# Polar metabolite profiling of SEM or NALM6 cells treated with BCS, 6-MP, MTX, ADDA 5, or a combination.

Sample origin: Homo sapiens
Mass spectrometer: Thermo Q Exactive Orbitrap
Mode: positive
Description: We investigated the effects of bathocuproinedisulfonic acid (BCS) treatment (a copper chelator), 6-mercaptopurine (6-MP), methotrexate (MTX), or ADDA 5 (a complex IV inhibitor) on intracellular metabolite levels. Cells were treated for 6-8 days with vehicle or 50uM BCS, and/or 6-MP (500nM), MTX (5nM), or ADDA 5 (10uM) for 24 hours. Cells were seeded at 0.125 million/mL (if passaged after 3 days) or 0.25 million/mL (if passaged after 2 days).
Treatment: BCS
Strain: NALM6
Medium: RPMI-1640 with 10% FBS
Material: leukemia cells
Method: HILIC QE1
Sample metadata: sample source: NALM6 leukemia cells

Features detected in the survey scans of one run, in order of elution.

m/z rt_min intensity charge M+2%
453.161 4.79 1.5e5 - -
318.081 4.79 1.3e5 - -
258.060 4.79 1.3e5 - -
217.118 4.79 1.3e5 - -
170.044 4.79 1.2e5 - -
303.082 4.79 1.2e5 - -
196.079 4.79 1.2e5 - -
200.183 4.79 1.1e5 - -
217.097 4.82 2.9e5 - -
325.102 4.82 2.6e5 - -
277.102 4.82 2.4e5 - -
537.091 4.82 1.3e5 - -
251.102 4.82 1.2e5 - -
441.161 4.82 1.2e5 - -
244.093 4.84 5.9e5 - -
526.021 4.84 2.8e5 - -
357.092 4.84 1.6e5 - -
460.041 4.87 5.5e5 - -
235.092 4.87 2.4e5 - -
206.066 4.87 2.3e5 - -
256.081 4.87 1.8e5 - -
289.102 4.87 1.8e5 - -
817.931 4.87 1.6e5 - -
280.100 4.87 1.4e5 - -
257.113 4.87 1.4e5 - -
218.102 4.87 1.2e5 - -
283.092 4.87 1.1e5 - -
220.081 4.90 9.1e5 - -
85.039 4.90 7.3e5 - -
140.082 4.90 6.8e5 - -
284.069 4.90 6.7e5 - -
112.050 4.90 6.7e5 - -
111.091 4.90 6.3e5 - -
434.935 4.90 5.6e5 - -
331.113 4.90 5.6e5 - -
732.553 4.90 5.6e5 1 -
139.074 4.90 5.6e5 - -
163.097 4.90 5.5e5 - -
734.568 4.90 5.3e5 1 -
82.052 4.90 4.7e5 - -
420.331 4.90 4.5e5 - -
361.123 4.90 4.4e5 - -
85.076 4.90 4.1e5 - -
87.091 4.90 4.0e5 - -
396.198 4.90 3.8e5 - -
369.092 4.90 3.8e5 - -
768.552 4.90 3.7e5 - -
746.604 4.90 3.6e5 - -
310.110 4.90 3.6e5 - -
811.603 4.90 3.3e5 1 -
112.087 4.90 3.3e5 - -
99.055 4.90 3.1e5 - -
219.097 4.90 3.0e5 - -
718.573 4.90 2.7e5 - -
212.102 4.90 2.5e5 - -
137.082 4.90 2.4e5 - -
89.071 4.90 2.4e5 - -
103.086 4.90 2.3e5 - -
317.134 4.90 2.3e5 - -
359.126 4.90 2.2e5 - -
239.138 4.90 2.2e5 - -
502.243 4.90 2.0e5 - -
445.177 4.90 2.0e5 - -
350.080 4.90 2.0e5 - -
214.180 4.90 1.9e5 - -
378.169 4.90 1.8e5 - -
144.080 4.90 1.8e5 - -
103.050 4.90 1.7e5 - -
354.227 4.90 1.7e5 - -
239.148 4.90 1.7e5 - -
766.573 4.90 1.7e5 - -
276.195 4.90 1.6e5 - -
298.103 4.90 1.6e5 - -
303.118 4.90 1.6e5 - -
794.604 4.90 1.5e5 - -
389.118 4.90 1.5e5 - -
134.035 4.90 1.5e5 - -
521.196 4.90 1.4e5 - -
302.086 4.90 1.3e5 - -
182.092 4.90 1.2e5 - -
783.571 4.90 1.2e5 - -
276.088 4.90 1.1e5 - -
258.097 4.90 1.1e5 - -
158.068 4.92 6.5e5 - -
227.102 4.92 6.5e5 - -
140.034 4.92 6.0e5 - -
758.568 4.92 3.6e5 1 -
322.093 4.92 2.7e5 - -
233.065 4.92 2.5e5 - -
200.103 4.92 2.4e5 - -
228.097 4.92 2.4e5 - -
76.039 4.92 1.5e5 - -
373.124 4.92 1.5e5 - -
304.299 4.92 1.4e5 - -
296.097 4.92 1.4e5 - -
437.079 4.92 1.3e5 - -
484.253 4.92 1.2e5 - -
255.097 4.92 1.2e5 - -
304.102 4.92 1.2e5 - -
347.108 4.92 9.6e4 - -
